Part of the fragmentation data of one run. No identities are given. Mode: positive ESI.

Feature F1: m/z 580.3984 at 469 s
580.401 = 100.0
174.113 = 83.8
254.078 = 62.9
156.104 = 37.5
151.149 = 27.8
118.020 = 25.5
239.082 = 24.5
332.732 = 24.1
169.095 = 23.6
578.512 = 23.6
395.357 = 23.1
157.112 = 22.7
199.144 = 22.7
292.082 = 22.7
175.115 = 22.2
351.293 = 22.2
153.098 = 21.8
200.169 = 21.8
231.141 = 21.8
556.817 = 21.8
194.066 = 20.8
137.094 = 20.4
221.130 = 20.4
247.138 = 20.4
325.234 = 20.4
269.136 = 19.9
119.082 = 19.4
286.318 = 19.0
291.123 = 19.0
577.298 = 19.0
235.131 = 18.5
352.186 = 18.5
405.025 = 18.5
464.401 = 18.5
534.388 = 18.5
287.201 = 18.1

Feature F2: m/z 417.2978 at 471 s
296.185 = 100.0
417.303 = 61.2
331.223 = 53.4
305.140 = 50.5
380.349 = 50.5
196.031 = 49.5
149.023 = 46.6
321.221 = 46.6
177.160 = 44.7
361.214 = 44.7
387.266 = 42.7
403.252 = 42.7
210.187 = 41.7
299.127 = 41.7
355.232 = 41.7
123.118 = 40.8
401.292 = 40.8
242.934 = 38.8
299.186 = 38.8
240.919 = 37.9
284.092 = 37.9
374.279 = 37.9
316.187 = 36.9
313.199 = 35.9
314.971 = 35.9
295.194 = 34.0
354.287 = 34.0
121.064 = 33.0
132.988 = 31.1
165.091 = 31.1
207.096 = 31.1
335.198 = 31.1
293.140 = 30.1
223.120 = 29.1
275.119 = 29.1
330.904 = 29.1

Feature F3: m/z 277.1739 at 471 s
158.088 = 100.0
157.105 = 80.0
236.125 = 76.4
160.084 = 75.4
169.100 = 70.9
183.115 = 70.9
184.119 = 68.2
143.087 = 62.7
213.129 = 57.3
178.110 = 55.5
127.076 = 54.5
138.097 = 50.9
141.074 = 50.9
217.818 = 50.9
131.081 = 50.0
145.101 = 50.0
239.180 = 49.1
225.164 = 48.2
165.063 = 46.4
129.065 = 45.5
163.097 = 45.5
200.110 = 45.5
119.085 = 44.6
157.069 = 44.6
221.132 = 44.6
269.189 = 43.6
207.116 = 41.8
209.136 = 41.8
106.055 = 40.9
195.077 = 40.9
149.023 = 40.0
163.118 = 40.0
171.080 = 40.0
179.081 = 40.0
121.099 = 39.1
133.103 = 39.1

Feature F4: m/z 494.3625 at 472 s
322.346 = 100.0
323.357 = 22.4
340.359 = 18.6
169.038 = 17.6
494.367 = 16.8
334.804 = 16.6
175.045 = 14.3
149.027 = 13.0
155.010 = 12.8
162.970 = 12.8
285.069 = 12.8
359.099 = 12.8
403.224 = 12.5
477.345 = 12.5
48.012 = 12.2
121.101 = 12.2
421.326 = 12.2
391.323 = 12.0
166.062 = 11.7
341.362 = 11.7
403.124 = 11.7
420.323 = 11.7
285.179 = 11.5
84.897 = 11.2
327.301 = 11.2
492.412 = 11.2
288.933 = 11.0
317.313 = 11.0
325.107 = 10.7
368.135 = 10.7
492.248 = 10.7
123.078 = 10.5
180.073 = 10.5
219.083 = 10.5
137.128 = 10.2
220.934 = 10.2

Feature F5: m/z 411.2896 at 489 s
369.215 = 100.0
113.004 = 48.3
175.114 = 43.5
172.119 = 37.2
259.092 = 36.5
142.999 = 35.9
189.124 = 33.8
357.273 = 33.8
110.107 = 32.4
120.955 = 32.4
197.104 = 32.4
137.096 = 31.7
123.115 = 31.0
126.102 = 31.0
152.017 = 31.0
225.084 = 31.0
134.107 = 30.3
327.082 = 29.7
229.155 = 29.0
364.294 = 29.0
155.147 = 28.3
135.076 = 27.6
251.087 = 27.6
177.091 = 26.9
187.036 = 26.9
219.096 = 26.9
359.300 = 26.9
378.304 = 26.9
121.067 = 26.2
140.145 = 26.2
217.067 = 26.2
223.146 = 26.2
94.061 = 25.5
372.235 = 25.5
159.119 = 24.8
174.135 = 24.8

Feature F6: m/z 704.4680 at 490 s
375.224 = 100.0
403.285 = 78.0
704.468 = 76.2
104.107 = 56.0
184.075 = 45.2
313.100 = 33.9
405.227 = 32.7
281.109 = 31.5
670.944 = 31.0
325.224 = 30.3
349.218 = 30.3
376.231 = 30.3
101.061 = 28.6
321.202 = 28.6
596.377 = 28.0
166.089 = 26.8
259.166 = 26.8
321.120 = 26.8
425.270 = 26.8
115.076 = 26.2
239.073 = 26.2
559.462 = 26.2
99.046 = 25.6
351.246 = 25.6
372.271 = 25.6
350.214 = 25.0
419.311 = 25.0
481.779 = 25.0
404.262 = 24.4
377.151 = 23.8
321.171 = 23.2
401.226 = 23.2
404.322 = 23.2
423.204 = 23.2
445.318 = 23.2
492.308 = 23.2

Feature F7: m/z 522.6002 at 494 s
522.597 = 100.0
266.149 = 22.0
210.057 = 20.5
149.132 = 19.3
464.221 = 19.3
211.103 = 18.5
417.331 = 18.5
441.260 = 18.5
119.088 = 18.1
184.076 = 18.1
280.121 = 17.3
323.170 = 17.3
367.152 = 16.9
90.977 = 16.1
150.094 = 16.1
98.983 = 15.7
224.132 = 15.7
417.213 = 15.7
466.282 = 15.7
140.147 = 15.4
393.260 = 15.4
161.093 = 15.0
335.220 = 15.0
207.131 = 14.6
208.069 = 14.6
295.152 = 14.6
426.292 = 14.6
410.290 = 14.2
282.314 = 13.8
362.889 = 13.8
468.278 = 13.8
250.104 = 13.4
365.305 = 13.4
447.238 = 13.4
489.802 = 13.4
432.292 = 13.0

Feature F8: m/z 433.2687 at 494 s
431.345 = 100.0
301.090 = 82.4
347.251 = 77.9
109.103 = 75.0
175.108 = 75.0
376.347 = 75.0
417.966 = 75.0
246.001 = 72.1
356.277 = 70.6
413.263 = 66.2
220.134 = 64.7
305.155 = 63.2
305.242 = 63.2
424.892 = 61.8
149.021 = 60.3
431.213 = 60.3
153.052 = 58.8
187.148 = 58.8
210.976 = 58.8
295.186 = 58.8
308.338 = 58.8
369.876 = 58.8
235.132 = 57.4
256.806 = 57.4
279.040 = 57.4
307.182 = 57.4
268.179 = 54.4
217.044 = 52.9
243.035 = 52.9
339.292 = 52.9
76.029 = 51.5
131.962 = 51.5
335.195 = 51.5
373.244 = 51.5
267.124 = 50.0
268.146 = 50.0

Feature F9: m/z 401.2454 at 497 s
401.244 = 100.0
399.319 = 81.4
113.133 = 72.9
107.088 = 68.6
273.150 = 65.8
121.100 = 61.5
125.052 = 61.5
138.093 = 61.5
208.092 = 58.6
331.192 = 58.6
192.965 = 57.2
333.122 = 57.2
283.269 = 55.7
317.180 = 55.7
329.156 = 55.7
363.220 = 55.7
109.128 = 54.3
147.112 = 54.3
156.102 = 54.3
301.001 = 54.3
399.210 = 54.3
286.305 = 50.0
307.200 = 48.6
359.202 = 48.6
399.235 = 48.6
171.967 = 44.3
223.148 = 44.3
176.989 = 41.5
296.295 = 41.5
361.174 = 41.5
213.109 = 38.6
197.045 = 37.1
385.277 = 35.7
299.673 = 34.3
310.207 = 34.3

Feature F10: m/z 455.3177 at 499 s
229.116 = 100.0
214.105 = 42.2
417.209 = 39.3
231.117 = 38.5
214.984 = 36.3
304.147 = 36.3
305.280 = 35.5
156.967 = 34.8
307.223 = 34.8
331.299 = 34.8
257.149 = 34.1
147.114 = 32.6
243.135 = 32.6
255.019 = 32.6
283.174 = 32.6
135.083 = 31.9
453.212 = 31.9
265.136 = 31.1
395.192 = 31.1
168.105 = 30.4
235.125 = 29.6
246.169 = 29.6
255.132 = 28.9
305.022 = 28.9
423.224 = 28.9
113.056 = 28.1
417.257 = 28.1
422.313 = 28.1
203.106 = 27.4
211.083 = 27.4
295.168 = 27.4
314.149 = 27.4
389.283 = 27.4
397.180 = 27.4
154.137 = 26.7
173.096 = 26.7

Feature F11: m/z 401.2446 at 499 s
300.161 = 100.0
112.994 = 89.5
167.174 = 86.0
283.263 = 86.0
379.131 = 86.0
251.083 = 82.5
315.193 = 82.5
118.921 = 80.7
159.036 = 80.7
164.149 = 80.7
114.089 = 77.2
159.118 = 77.2
238.159 = 77.2
99.078 = 75.4
281.211 = 75.4
202.083 = 73.7
371.703 = 73.7
382.238 = 73.7
259.052 = 71.9
399.298 = 71.9
155.015 = 70.2
176.996 = 70.2
219.071 = 70.2
244.074 = 70.2
249.135 = 70.2
326.211 = 70.2
345.216 = 70.2
158.990 = 68.4
213.149 = 68.4
270.124 = 68.4
272.803 = 68.4
286.310 = 68.4
331.200 = 68.4
156.147 = 66.7
195.063 = 66.7
340.205 = 66.7

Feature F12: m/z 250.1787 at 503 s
136.929 = 100.0
118.921 = 44.4
135.053 = 43.8
120.939 = 35.5
198.918 = 32.0
183.091 = 29.0
176.975 = 28.4
95.091 = 24.3
154.942 = 23.1
156.972 = 23.1
178.980 = 22.5
210.961 = 22.5
140.921 = 21.9
169.113 = 20.7
206.184 = 20.7
129.056 = 20.1
192.953 = 20.1
228.976 = 20.1

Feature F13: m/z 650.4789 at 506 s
259.191 = 100.0
149.132 = 56.2
522.508 = 41.1
263.130 = 34.9
260.194 = 33.9
167.144 = 32.8
313.235 = 30.2
223.099 = 29.7
259.075 = 25.0
261.120 = 25.0
265.114 = 25.0
122.104 = 24.0
243.938 = 24.0
264.201 = 24.0
277.180 = 24.0
183.206 = 23.4
568.468 = 22.9
250.192 = 22.4
511.464 = 22.4
98.981 = 21.9
135.113 = 21.9
185.151 = 21.9
209.002 = 21.9
100.097 = 21.4
163.141 = 21.4
242.922 = 21.4
281.131 = 21.4
469.221 = 21.4
147.934 = 20.8
159.078 = 20.8
242.157 = 20.8
247.200 = 20.8
394.823 = 20.8
635.331 = 20.8
647.419 = 20.8
648.471 = 20.8

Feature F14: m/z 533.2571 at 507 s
515.246 = 100.0
533.253 = 62.7
516.247 = 39.1
531.375 = 35.1
531.452 = 18.5
530.414 = 14.1
249.066 = 13.5
505.251 = 13.5
166.902 = 11.9
251.159 = 11.3
289.086 = 11.3
119.089 = 11.1
201.145 = 10.7
173.117 = 10.3
271.205 = 10.3
152.122 = 9.9
110.059 = 9.7
288.900 = 9.7
476.206 = 9.7
529.818 = 9.7
307.178 = 9.5
193.083 = 9.3
185.032 = 9.1
276.191 = 9.1
309.138 = 9.1
112.083 = 8.9
194.086 = 8.9
240.176 = 8.9
373.271 = 8.9
477.223 = 8.9
519.244 = 8.9
138.065 = 8.7
191.072 = 8.7
403.283 = 8.7
461.219 = 8.7
378.229 = 8.5

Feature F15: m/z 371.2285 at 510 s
371.224 = 100.0
193.052 = 29.2
150.093 = 20.8
187.147 = 19.2
105.005 = 18.6
121.068 = 16.7
110.971 = 16.3
123.082 = 16.0
324.330 = 15.7
217.066 = 15.4
221.078 = 15.4
124.993 = 14.7
177.163 = 14.7
257.114 = 14.7
146.037 = 14.1
251.095 = 14.1
251.162 = 14.1
165.023 = 13.8
209.080 = 13.8
291.258 = 13.8
214.082 = 13.5
219.174 = 13.5
191.143 = 13.1
211.062 = 13.1
105.075 = 12.8
291.109 = 12.8
315.164 = 12.8
121.103 = 12.5
353.201 = 12.5
106.926 = 12.2
109.100 = 12.2
138.125 = 12.2
255.129 = 12.2
359.223 = 12.2
130.080 = 11.9
268.259 = 11.5

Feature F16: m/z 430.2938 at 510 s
318.169 = 100.0
430.291 = 80.0
371.224 = 47.7
375.326 = 46.1
428.438 = 43.1
359.264 = 40.8
190.071 = 38.5
217.204 = 38.5
257.044 = 38.5
345.277 = 37.7
105.071 = 36.9
155.109 = 35.4
235.173 = 34.6
387.273 = 33.8
249.144 = 33.1
341.193 = 33.1
397.258 = 33.1
123.038 = 32.3
149.127 = 32.3
371.169 = 32.3
138.135 = 30.8
358.242 = 30.8
428.306 = 30.8
166.082 = 28.5
231.125 = 28.5
317.206 = 27.7
342.057 = 27.7
385.243 = 27.7
165.099 = 26.1
372.224 = 26.1
374.232 = 26.1
201.152 = 25.4
374.305 = 25.4
404.139 = 25.4
161.035 = 24.6
241.147 = 24.6

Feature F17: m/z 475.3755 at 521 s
473.346 = 100.0
473.394 = 66.7
186.095 = 36.2
128.144 = 35.0
337.155 = 30.5
417.211 = 30.5
321.130 = 29.9
418.312 = 29.9
365.190 = 29.4
147.107 = 27.7
403.201 = 27.7
405.182 = 27.7
171.057 = 26.6
422.045 = 26.0
355.174 = 25.4
137.092 = 24.3
139.000 = 24.3
401.229 = 24.3
195.063 = 23.7
249.107 = 23.7
292.150 = 23.2
345.229 = 23.2
417.272 = 23.2
419.322 = 23.2
195.174 = 22.6
389.267 = 22.0
401.305 = 22.0
419.273 = 22.0
251.163 = 21.5
388.309 = 21.5
473.277 = 21.5
151.149 = 20.9
209.109 = 20.9
467.249 = 20.9
193.081 = 20.3
224.055 = 20.3

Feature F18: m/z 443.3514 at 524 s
443.346 = 100.0
109.101 = 80.9
441.352 = 75.5
401.246 = 60.6
402.244 = 60.6
441.292 = 60.6
410.232 = 55.3
367.295 = 52.1
242.172 = 51.1
331.237 = 50.0
108.963 = 48.9
371.197 = 48.9
291.136 = 47.9
406.171 = 47.9
433.264 = 45.8
155.070 = 44.7
157.029 = 44.7
203.182 = 44.7
399.249 = 44.7
388.210 = 42.6
427.283 = 42.6
176.150 = 40.4
269.098 = 40.4
137.133 = 39.4
249.175 = 39.4
385.271 = 39.4
171.065 = 38.3
422.407 = 38.3
140.053 = 37.2
257.162 = 37.2
95.087 = 36.2
153.150 = 35.1
198.046 = 35.1
277.140 = 35.1
378.398 = 35.1
414.229 = 35.1

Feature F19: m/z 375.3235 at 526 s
321.240 = 100.0
123.080 = 72.5
98.982 = 54.3
373.220 = 46.3
231.170 = 36.2
193.058 = 35.6
231.210 = 34.9
112.083 = 33.5
303.234 = 33.5
217.192 = 31.5
322.247 = 31.5
167.112 = 30.9
331.135 = 30.2
179.142 = 29.5
312.179 = 29.5
191.063 = 27.5
373.262 = 26.9
206.973 = 26.2
260.974 = 26.2
149.061 = 25.5
124.083 = 24.8
173.132 = 24.8
359.297 = 24.8
147.116 = 24.2
277.136 = 24.2
289.220 = 24.2
159.116 = 23.5
185.051 = 23.5
149.173 = 22.8
161.090 = 22.8
163.143 = 22.8
233.117 = 22.8
98.028 = 22.1
109.063 = 22.1
139.074 = 22.1
331.175 = 22.1

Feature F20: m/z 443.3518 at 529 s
443.347 = 100.0
441.356 = 52.2
103.971 = 36.0
122.107 = 36.0
187.120 = 35.3
138.100 = 34.6
170.106 = 33.8
123.041 = 33.1
267.133 = 32.3
107.046 = 31.6
153.022 = 31.6
203.109 = 31.6
331.169 = 31.6
165.092 = 30.2
190.111 = 30.2
217.096 = 28.7
333.288 = 27.9
123.081 = 27.2
169.048 = 27.2
205.091 = 27.2
283.150 = 27.2
365.156 = 27.2
111.114 = 26.5
123.116 = 26.5
197.047 = 26.5
351.118 = 26.5
401.233 = 26.5
380.190 = 25.7
387.283 = 25.7
181.095 = 24.3
275.196 = 22.8
175.150 = 22.1
275.106 = 22.1
225.045 = 20.6
234.186 = 20.6
405.246 = 20.6

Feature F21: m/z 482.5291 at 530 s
482.529 = 100.0
254.281 = 39.5
464.515 = 23.9
389.805 = 23.6
145.062 = 20.4
133.103 = 19.8
258.285 = 19.1
259.104 = 17.8
121.101 = 17.2
255.282 = 17.2
232.065 = 16.6
210.161 = 16.2
185.094 = 15.9
359.258 = 15.6
99.078 = 15.0
123.078 = 15.0
463.817 = 15.0
195.168 = 14.3
256.262 = 14.3
392.223 = 14.3
465.160 = 14.3
263.121 = 14.0
280.057 = 14.0
222.155 = 13.7
113.099 = 13.4
182.077 = 13.4
201.162 = 13.4
152.159 = 12.7
223.932 = 12.7
282.330 = 12.7
325.212 = 12.7
104.111 = 12.4
139.110 = 12.4
167.182 = 12.4
357.818 = 12.4
181.098 = 12.1

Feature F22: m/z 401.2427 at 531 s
153.050 = 100.0
199.008 = 86.0
206.772 = 84.2
175.055 = 79.0
387.172 = 75.4
101.057 = 73.7
163.146 = 73.7
107.087 = 71.9
123.077 = 71.9
283.304 = 71.9
399.269 = 71.9
246.162 = 68.4
303.130 = 68.4
217.075 = 64.9
219.133 = 61.4
145.103 = 59.7
255.149 = 59.7
333.269 = 59.7
342.875 = 57.9
399.186 = 57.9
135.080 = 56.2
399.235 = 56.2
137.059 = 54.4
200.989 = 52.6
286.307 = 52.6
329.172 = 52.6
204.111 = 50.9
341.267 = 50.9
343.192 = 49.1
95.079 = 38.6
330.180 = 35.1
376.291 = 19.3
384.884 = 8.8

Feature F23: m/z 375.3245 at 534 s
155.009 = 100.0
149.134 = 71.4
263.159 = 58.3
107.027 = 56.1
145.098 = 54.9
375.325 = 54.9
98.984 = 51.7
285.015 = 51.7
159.113 = 50.5
351.229 = 50.5
121.101 = 49.4
150.089 = 49.4
160.132 = 47.2
373.251 = 47.2
175.142 = 46.1
210.135 = 43.9
105.074 = 42.8
155.099 = 42.8
157.099 = 41.7
175.105 = 41.7
287.153 = 41.7
343.314 = 41.7
129.069 = 38.5
255.130 = 38.5
124.085 = 37.4
233.081 = 37.4
361.312 = 37.4
159.131 = 36.3
179.105 = 36.3
195.021 = 36.3
221.117 = 36.3
235.128 = 36.3
285.113 = 36.3
320.181 = 36.3
373.221 = 35.2
185.105 = 34.1

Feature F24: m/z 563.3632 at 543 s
563.371 = 100.0
561.389 = 49.8
226.955 = 46.1
503.247 = 40.8
197.084 = 39.2
535.265 = 31.0
561.447 = 29.0
560.396 = 26.1
387.259 = 22.0
451.237 = 22.0
206.126 = 21.6
329.209 = 21.2
391.192 = 20.8
206.155 = 20.4
520.081 = 20.4
475.346 = 20.0
520.573 = 20.0
404.308 = 19.6
561.259 = 19.6
165.076 = 19.2
165.161 = 19.2
193.122 = 19.2
133.059 = 18.4
165.051 = 18.4
267.159 = 18.4
445.332 = 18.4
560.562 = 18.4
385.299 = 18.0
496.404 = 18.0
531.251 = 18.0
306.188 = 17.6
503.336 = 17.6
320.171 = 17.1
404.216 = 17.1
407.243 = 17.1
498.268 = 17.1

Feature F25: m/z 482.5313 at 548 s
482.528 = 100.0
464.518 = 13.9
254.284 = 11.7
282.313 = 6.6
258.276 = 4.9
286.312 = 4.3
465.522 = 3.7
226.253 = 3.0
123.118 = 2.2
255.284 = 2.2
153.054 = 2.2
163.108 = 1.7
318.389 = 1.7
405.306 = 1.7
417.294 = 1.6
137.094 = 1.5
327.949 = 1.5
240.123 = 1.4
410.269 = 1.4
475.181 = 1.4
184.080 = 1.4
417.343 = 1.4
425.301 = 1.4
446.413 = 1.4
147.114 = 1.4
310.359 = 1.4
480.512 = 1.4
104.103 = 1.4
354.201 = 1.4
95.087 = 1.3
293.727 = 1.3
150.187 = 1.3
261.287 = 1.3
283.321 = 1.3
359.227 = 1.3
193.122 = 1.3

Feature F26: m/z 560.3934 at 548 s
560.392 = 100.0
558.373 = 67.2
557.433 = 25.0
499.435 = 19.0
500.371 = 18.3
447.263 = 17.4
254.136 = 17.0
473.400 = 16.7
448.269 = 16.5
236.130 = 16.1
557.322 = 16.1
501.379 = 15.4
234.125 = 13.8
446.244 = 12.6
489.307 = 12.6
415.286 = 12.2
277.141 = 11.9
135.078 = 11.7
449.303 = 11.7
500.425 = 11.7
388.244 = 11.5
107.085 = 11.0
497.473 = 11.0
499.335 = 11.0
499.368 = 10.8
503.322 = 10.8
121.097 = 10.3
247.185 = 10.3
277.111 = 10.3
306.850 = 10.3
207.076 = 10.1
221.156 = 10.1
347.216 = 10.1
405.237 = 10.1
558.567 = 10.1
345.272 = 9.9

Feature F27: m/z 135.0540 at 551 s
120.082 = 100.0
121.089 = 60.4
106.064 = 41.0
91.057 = 37.3
84.924 = 29.9

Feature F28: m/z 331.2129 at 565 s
331.212 = 100.0
304.191 = 38.1
151.933 = 37.3
206.861 = 37.3
167.143 = 35.6
315.150 = 33.9
329.179 = 32.2
147.960 = 30.5
273.168 = 29.7
289.126 = 28.8
329.204 = 26.3
267.106 = 20.3
87.026 = 5.1
120.032 = 4.2

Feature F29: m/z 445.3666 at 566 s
443.345 = 100.0
443.284 = 81.7
387.217 = 76.0
445.365 = 68.3
375.272 = 54.8
223.164 = 51.0
123.043 = 46.1
155.109 = 46.1
321.205 = 46.1
338.236 = 46.1
165.050 = 45.2
163.074 = 44.2
383.289 = 44.2
240.943 = 43.3
375.184 = 43.3
430.401 = 43.3
135.120 = 42.3
443.233 = 42.3
195.001 = 41.4
371.250 = 41.4
177.094 = 40.4
121.066 = 39.4
133.061 = 39.4
427.279 = 39.4
269.820 = 38.5
399.221 = 38.5
399.257 = 38.5
149.098 = 37.5
161.022 = 37.5
377.160 = 37.5
384.400 = 36.5
163.146 = 35.6
334.312 = 35.6
403.279 = 35.6
90.973 = 34.6
317.178 = 33.6

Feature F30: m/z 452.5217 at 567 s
452.517 = 100.0
450.280 = 11.2
450.507 = 5.5
149.129 = 5.0
109.063 = 4.8
360.000 = 4.6
215.258 = 4.3
95.088 = 4.2
123.115 = 4.1
180.896 = 4.1
228.268 = 4.1
447.742 = 4.1
360.299 = 4.0
116.057 = 3.8
125.129 = 3.8
147.124 = 3.8
195.099 = 3.8
352.192 = 3.8
365.223 = 3.8
381.234 = 3.8
133.100 = 3.7
153.093 = 3.7
242.276 = 3.7
385.161 = 3.6
450.324 = 3.6
149.098 = 3.5
253.096 = 3.5
339.166 = 3.5
351.124 = 3.5
376.318 = 3.5
389.215 = 3.5
121.103 = 3.4
251.127 = 3.4
167.983 = 3.4
194.093 = 3.4
205.130 = 3.4

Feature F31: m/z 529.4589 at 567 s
529.453 = 100.0
527.416 = 23.5
398.366 = 21.6
292.173 = 20.5
123.080 = 16.1
445.360 = 15.8
352.358 = 15.2
396.232 = 15.0
391.320 = 14.7
351.210 = 14.1
150.125 = 13.6
285.294 = 13.3
403.275 = 13.3
165.096 = 12.5
527.285 = 12.5
223.206 = 12.2
354.212 = 12.2
461.320 = 12.2
121.099 = 11.9
221.123 = 11.9
179.070 = 11.6
222.139 = 11.6
417.285 = 11.6
467.355 = 11.6
469.272 = 11.6
470.389 = 11.6
124.049 = 11.4
369.691 = 11.4
226.942 = 11.1
380.348 = 11.1
469.302 = 11.1
527.180 = 11.1
263.207 = 10.8
449.871 = 10.5
527.368 = 10.5

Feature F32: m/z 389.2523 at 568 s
389.248 = 100.0
387.242 = 15.5
148.999 = 10.7
256.120 = 10.7
205.123 = 10.3
149.027 = 10.0
209.132 = 9.6
123.032 = 9.4
140.980 = 9.4
123.076 = 8.8
221.079 = 8.8
322.773 = 8.8
123.096 = 8.2
371.209 = 8.2
191.069 = 7.9
195.052 = 7.9
287.143 = 7.9
105.068 = 7.7
129.939 = 7.7
318.215 = 7.7
182.889 = 7.5
289.113 = 7.5
333.273 = 7.5
309.156 = 7.3
221.121 = 7.1
107.091 = 6.7
195.071 = 6.7
224.069 = 6.7
235.134 = 6.7
352.219 = 6.7
370.174 = 6.7
327.971 = 6.5
373.198 = 6.5
311.098 = 6.3
139.117 = 6.1
207.142 = 6.1

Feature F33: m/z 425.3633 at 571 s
425.361 = 100.0
189.088 = 15.6
123.078 = 14.0
418.234 = 11.7
422.232 = 11.7
184.891 = 11.0
265.246 = 11.0
423.208 = 11.0
282.294 = 10.6
137.131 = 10.3
361.275 = 10.3
137.035 = 9.9
149.129 = 9.9
111.086 = 9.6
177.089 = 9.6
337.209 = 9.6
95.085 = 9.4
333.313 = 9.4
367.185 = 9.4
109.102 = 9.2
136.921 = 9.2
163.143 = 9.2
165.086 = 9.2
221.112 = 9.2
387.329 = 9.2
273.179 = 8.9
218.918 = 8.7
239.091 = 8.7
142.941 = 8.5
251.156 = 8.5
253.193 = 8.5
184.981 = 8.3
281.121 = 8.3
338.347 = 8.0
353.202 = 8.0
117.961 = 7.8

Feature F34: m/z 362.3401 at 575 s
179.143 = 100.0
158.966 = 52.0
123.077 = 48.0
238.945 = 35.7
145.019 = 33.1
111.048 = 31.8
167.146 = 31.8
137.091 = 31.2
195.098 = 29.9
319.191 = 29.9
305.167 = 29.2
291.153 = 28.6
135.078 = 27.9
277.136 = 27.9
293.146 = 27.3
123.049 = 26.6
163.072 = 26.6
259.167 = 26.6
109.102 = 25.3
303.188 = 25.3
107.088 = 24.7
149.132 = 24.7
155.087 = 24.7
204.014 = 24.0
147.008 = 23.4
247.087 = 23.4
119.107 = 22.7
193.074 = 22.7
249.139 = 22.7
275.198 = 22.7
345.171 = 22.1
249.118 = 21.4
303.119 = 21.4
237.106 = 20.8
259.904 = 20.8
305.209 = 20.1

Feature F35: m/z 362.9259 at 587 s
158.965 = 100.0
361.221 = 57.6
361.273 = 51.5
305.176 = 24.4
249.177 = 20.6
244.965 = 20.2
305.145 = 19.8
325.206 = 19.8
225.108 = 19.5
179.076 = 19.1
181.050 = 19.1
235.101 = 19.1
361.151 = 19.1
226.952 = 18.7
223.098 = 18.3
293.049 = 18.3
277.138 = 17.6
167.067 = 17.2
301.152 = 16.8
284.293 = 16.4
149.130 = 15.6
303.193 = 15.6
221.118 = 15.3
275.193 = 15.3
305.211 = 15.3
306.171 = 15.3
90.975 = 14.5
137.059 = 14.5
179.143 = 14.5
319.154 = 14.5
360.244 = 14.5
273.192 = 14.1
303.159 = 14.1
360.213 = 14.1
165.087 = 13.7
235.150 = 13.7

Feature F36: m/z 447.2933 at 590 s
447.291 = 100.0
445.358 = 76.6
445.271 = 41.4
345.189 = 27.0
387.273 = 25.7
178.984 = 25.4
387.205 = 23.8
373.312 = 16.9
358.227 = 16.0
417.272 = 15.6
256.215 = 15.3
360.230 = 15.3
400.247 = 15.3
175.068 = 15.0
266.163 = 14.7
241.045 = 14.3
273.161 = 14.3
364.227 = 14.3
377.218 = 14.3
389.253 = 14.3
158.962 = 14.0
184.888 = 14.0
243.931 = 14.0
272.980 = 14.0
289.247 = 14.0
333.275 = 14.0
347.304 = 13.7
361.200 = 13.4
243.204 = 13.0
319.109 = 13.0
385.274 = 13.0
419.226 = 13.0
175.957 = 12.7
277.179 = 12.7
341.200 = 12.7
373.262 = 12.7

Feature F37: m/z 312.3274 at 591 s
312.325 = 100.0
294.312 = 21.5
263.145 = 19.8
187.105 = 18.1
121.103 = 17.7
310.247 = 17.7
175.035 = 17.3
285.300 = 17.3
127.076 = 16.5
184.105 = 16.0
210.119 = 14.8
112.114 = 13.9
254.243 = 13.1
253.266 = 5.5
90.974 = 3.4
145.890 = 2.5
238.883 = 2.5
96.033 = 2.1
172.201 = 2.1

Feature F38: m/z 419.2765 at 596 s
419.277 = 100.0
417.293 = 20.3
146.979 = 16.3
359.141 = 15.8
205.082 = 14.6
279.169 = 14.3
319.192 = 13.8
361.274 = 13.8
171.060 = 13.5
277.094 = 13.2
151.115 = 12.6
251.090 = 12.6
363.245 = 12.6
347.183 = 12.3
363.139 = 12.3
308.162 = 12.0
417.221 = 12.0
122.056 = 11.7
291.157 = 11.7
205.176 = 11.5
305.137 = 11.5
359.253 = 11.5
216.170 = 11.2
349.159 = 11.2
349.293 = 11.2
391.292 = 11.2
279.116 = 10.9
303.153 = 10.9
345.253 = 10.9
401.288 = 10.9
273.142 = 10.6
363.211 = 10.6
400.220 = 10.6
312.806 = 10.3
353.191 = 10.3
329.190 = 10.0

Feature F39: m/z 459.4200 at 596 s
459.416 = 100.0
259.170 = 22.9
457.404 = 19.4
401.298 = 18.1
189.055 = 16.2
238.955 = 14.9
363.908 = 14.6
133.087 = 14.1
121.066 = 13.8
216.123 = 13.8
111.004 = 13.6
195.090 = 13.0
401.335 = 13.0
457.187 = 13.0
245.126 = 12.8
432.456 = 12.8
443.353 = 12.8
255.161 = 12.5
319.141 = 12.5
440.243 = 12.5
199.089 = 12.2
391.251 = 12.0
151.029 = 11.7
414.293 = 11.7
457.234 = 11.7
139.147 = 11.2
371.233 = 11.2
393.199 = 11.2
444.450 = 11.2
123.041 = 10.9
334.774 = 10.9
395.198 = 10.9
403.179 = 10.9
366.929 = 10.6
403.215 = 10.6
412.355 = 10.6

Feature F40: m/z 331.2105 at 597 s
331.208 = 100.0
124.049 = 15.5
160.987 = 14.7
203.094 = 12.1
275.152 = 11.9
289.149 = 11.6
153.093 = 10.7
329.188 = 10.4
148.113 = 10.2
273.141 = 10.2
139.109 = 9.9
104.994 = 9.6
242.190 = 9.6
275.120 = 9.3
213.105 = 9.0
119.086 = 8.8
251.095 = 8.5
278.028 = 8.5
121.048 = 7.3
123.078 = 6.5
221.766 = 1.4

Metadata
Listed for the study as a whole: Acropora, Porites
Instrument: maXis
Material: coral or algae tissue disc
Extract: 70% methanol
Transect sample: C
Setting: Starbuck island
Method: maXis qTOF positive mode
Study: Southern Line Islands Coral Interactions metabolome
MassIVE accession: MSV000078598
